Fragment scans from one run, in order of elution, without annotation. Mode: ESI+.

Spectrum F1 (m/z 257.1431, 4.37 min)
96.9943:250
98.9295:254
105.0250:1000
108.0353:102
108.9980:162
123.0169:180
124.0218:249
137.0335:381
138.0353:226
153.0676:872
187.0556:183
228.1041:123
240.0706:114
257.1433:827

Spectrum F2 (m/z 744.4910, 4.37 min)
185.0993:98
245.1653:93
295.1481:188
313.1593:361
384.2375:96
394.2237:457
395.2267:110
412.2352:933
413.2385:238
483.2770:1000
484.2793:229
596.3654:182
636.3593:546
637.3608:101

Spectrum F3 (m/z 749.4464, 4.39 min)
195.0591:11
338.2524:15
398.2318:22
523.2695:23
590.3503:18
592.3307:11
618.3414:14
636.3594:179
637.3618:43
705.4227:20
746.4681:39
747.4020:12
747.4682:15
749.4465:1000

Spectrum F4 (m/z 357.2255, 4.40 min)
80.9836:50
85.0157:65
86.0480:1000
87.0509:70
132.0629:207
138.0894:144
195.0578:57
215.0931:46
228.0801:52
285.1743:71
296.1099:54
331.1887:60
355.1395:60
355.1670:48

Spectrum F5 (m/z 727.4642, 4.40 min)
72.0286:135
157.0989:118
185.0978:138
245.1644:118
295.1477:190
313.1591:485
384.2373:135
394.2219:623
395.2270:185
398.2281:131
412.2349:1000
413.2365:231
483.2762:766
484.2775:201

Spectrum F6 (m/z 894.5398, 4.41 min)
86.0476:22
320.1445:15
327.2104:18
354.2272:13
440.3004:15
441.3055:12
465.2621:13
575.3412:28
747.4667:64
748.4739:25
891.4647:14
892.4338:13
892.5196:16
894.5406:1000

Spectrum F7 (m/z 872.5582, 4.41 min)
86.0480:154
155.0463:59
214.1162:56
227.1497:41
319.1628:47
320.1453:473
321.1489:96
327.2133:1000
328.2169:180
433.2370:64
440.3037:791
441.3059:180
553.3942:217
554.3967:69

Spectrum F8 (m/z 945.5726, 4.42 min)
309.1639:12
377.1718:11
491.2824:12
492.2847:13
509.2926:11
591.3586:16
609.3672:12
680.4067:13
832.4860:35
833.4879:13
942.4692:10
942.5473:10
943.5398:9
945.5728:1000

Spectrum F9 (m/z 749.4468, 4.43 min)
195.0589:18
437.2690:12
523.2705:19
590.3481:13
636.3569:131
637.3600:42
705.4232:11
731.4317:13
745.4479:16
746.4553:94
747.3297:11
747.3807:14
747.4475:32
749.4461:1000

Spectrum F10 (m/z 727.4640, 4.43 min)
86.0476:124
185.0980:140
245.1647:110
295.1475:322
313.1599:559
325.2002:124
384.2378:121
394.2243:694
395.2269:128
412.2357:1000
413.2375:198
439.2919:126
483.2762:665
484.2791:205

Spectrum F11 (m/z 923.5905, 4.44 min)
281.1672:154
309.1639:577
408.2399:500
491.2815:841
492.2850:253
509.2916:494
510.2973:158
590.3543:1000
591.3578:306
608.3671:333
679.4052:718
680.4045:260
792.4944:107
921.5461:176

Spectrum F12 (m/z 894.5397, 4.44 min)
86.0484:18
216.0762:23
320.1392:17
327.2161:19
354.2207:12
440.3000:27
441.3091:17
581.2899:13
747.4698:51
748.4673:14
749.4553:13
892.4376:15
892.5142:30
894.5391:1000

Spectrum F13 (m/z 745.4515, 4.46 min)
195.0583:9
308.1422:6
313.1586:6
338.2506:8
394.2234:7
412.2362:12
421.2335:9
483.2762:12
534.3239:11
545.3668:17
636.3598:14
688.4312:25
689.4279:7
745.4522:1000

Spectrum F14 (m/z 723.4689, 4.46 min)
86.0480:342
173.0600:450
174.0634:43
286.1577:69
297.2000:146
325.1967:1000
326.2012:190
394.2244:40
410.2905:43
412.2360:48
438.2885:671
439.2922:194
483.2751:51
551.3770:82

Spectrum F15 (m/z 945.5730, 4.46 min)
393.2398:22
408.2405:9
491.2784:10
492.2820:10
534.3270:9
591.3563:11
633.4011:13
680.4054:15
681.4086:8
814.4752:8
832.4855:33
833.4905:13
943.5443:8
945.5729:1000

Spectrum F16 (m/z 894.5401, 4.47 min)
239.1533:15
320.1413:16
327.2156:23
328.2142:14
412.2332:16
440.3014:12
441.3112:13
465.3401:15
483.2734:26
596.3652:12
747.4692:55
748.4698:24
892.5193:17
894.5416:1000

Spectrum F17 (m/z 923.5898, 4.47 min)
281.1663:181
309.1637:564
408.2396:680
409.2407:139
491.2805:860
492.2845:245
509.2949:612
510.2971:176
590.3547:1000
591.3589:321
608.3640:418
679.4053:760
680.4077:315
792.4919:145

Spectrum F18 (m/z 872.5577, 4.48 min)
86.0478:97
155.0466:62
214.1183:55
319.1599:46
320.1449:473
321.1478:81
327.2130:1000
328.2162:179
433.2370:84
440.3047:932
441.3081:234
442.3109:36
553.3931:229
554.3962:74

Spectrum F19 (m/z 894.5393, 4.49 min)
86.0485:10
239.1529:11
320.1465:16
327.2128:18
328.2134:10
352.2445:21
440.3045:9
441.3068:17
465.3376:20
483.2776:9
747.4659:61
748.4718:23
892.5127:11
894.5400:1000

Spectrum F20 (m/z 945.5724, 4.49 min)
86.0468:7
320.1458:10
393.2382:14
408.2434:9
440.3102:8
491.2811:8
590.3601:9
591.3582:15
592.3597:8
609.3681:8
680.4075:13
832.4869:32
833.4948:8
945.5729:1000

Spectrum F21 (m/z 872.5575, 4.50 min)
86.0480:117
155.0481:62
214.1176:75
299.2163:34
320.1448:495
321.1475:87
327.2125:1000
328.2168:185
412.3095:33
433.2366:77
440.3043:913
441.3069:207
553.3921:213
554.3981:56

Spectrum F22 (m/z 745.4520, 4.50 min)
86.0484:19
195.0585:48
235.1204:41
336.2365:26
337.2195:35
348.2142:29
394.2273:19
412.2371:34
437.1852:133
461.3027:20
483.2732:31
636.3585:30
688.4277:20
745.4516:1000

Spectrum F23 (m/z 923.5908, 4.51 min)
196.0678:160
281.1671:224
309.1650:662
408.2419:595
491.2823:806
492.2842:225
509.2931:525
576.3714:136
590.3549:1000
591.3605:332
608.3666:339
665.4219:134
679.4070:701
680.4061:272

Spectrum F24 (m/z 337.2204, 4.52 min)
80.9865:17
150.0914:17
172.0433:14
180.0675:29
195.0557:22
225.0645:14
259.0940:15
260.1080:15
292.9707:13
309.2014:40
310.2012:15
311.2140:19
335.2081:26
337.2207:1000

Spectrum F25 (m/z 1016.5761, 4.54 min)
406.2252:13
412.2364:16
413.2431:11
483.2749:28
484.2802:20
505.2957:11
588.3359:17
590.3495:11
596.3607:13
597.3650:17
945.5360:16
946.5463:11
1014.6380:14
1016.5751:1000

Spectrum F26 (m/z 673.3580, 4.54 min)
86.0477:39
120.0414:32
195.0595:104
243.1475:40
290.1941:36
337.2204:130
338.2249:42
359.2030:109
371.1550:58
516.7664:38
517.2689:31
671.2807:33
671.3970:65
673.3574:1000

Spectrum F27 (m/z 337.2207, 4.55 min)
117.0322:37
135.0772:34
194.0849:76
195.0593:58
202.0620:34
226.0996:48
228.1085:36
292.9674:39
295.1462:39
309.2012:42
335.1234:43
335.1576:37
335.2069:50
337.2215:1000

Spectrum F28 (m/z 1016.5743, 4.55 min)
412.2360:14
413.2373:14
483.2777:35
484.2782:26
491.2753:15
590.3467:19
597.3679:13
679.4172:14
945.5317:15
1013.5232:13
1013.6097:14
1014.5137:12
1014.6332:12
1016.5748:1000

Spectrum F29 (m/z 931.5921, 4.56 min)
296.1879:11
320.1427:8
377.1714:13
392.2435:10
394.2621:8
478.3013:9
577.3787:12
666.4323:14
667.4318:8
818.5024:29
819.5199:13
928.5634:13
929.5771:47
931.5933:1000

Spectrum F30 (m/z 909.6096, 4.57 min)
182.0874:574
295.1844:938
377.1711:185
394.2592:764
395.2625:176
424.3081:202
477.3008:797
478.3029:211
495.3140:510
576.3755:1000
577.3774:361
594.3848:424
665.4260:874
666.4289:226

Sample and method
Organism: Pseudomonas fluorescens
MS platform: impact HD
Material: ground coffee culture extract
Extract: 50% methanol in water
Time: day 7
Dataset: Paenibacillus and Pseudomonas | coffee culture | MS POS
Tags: Coffee, Microbial culture
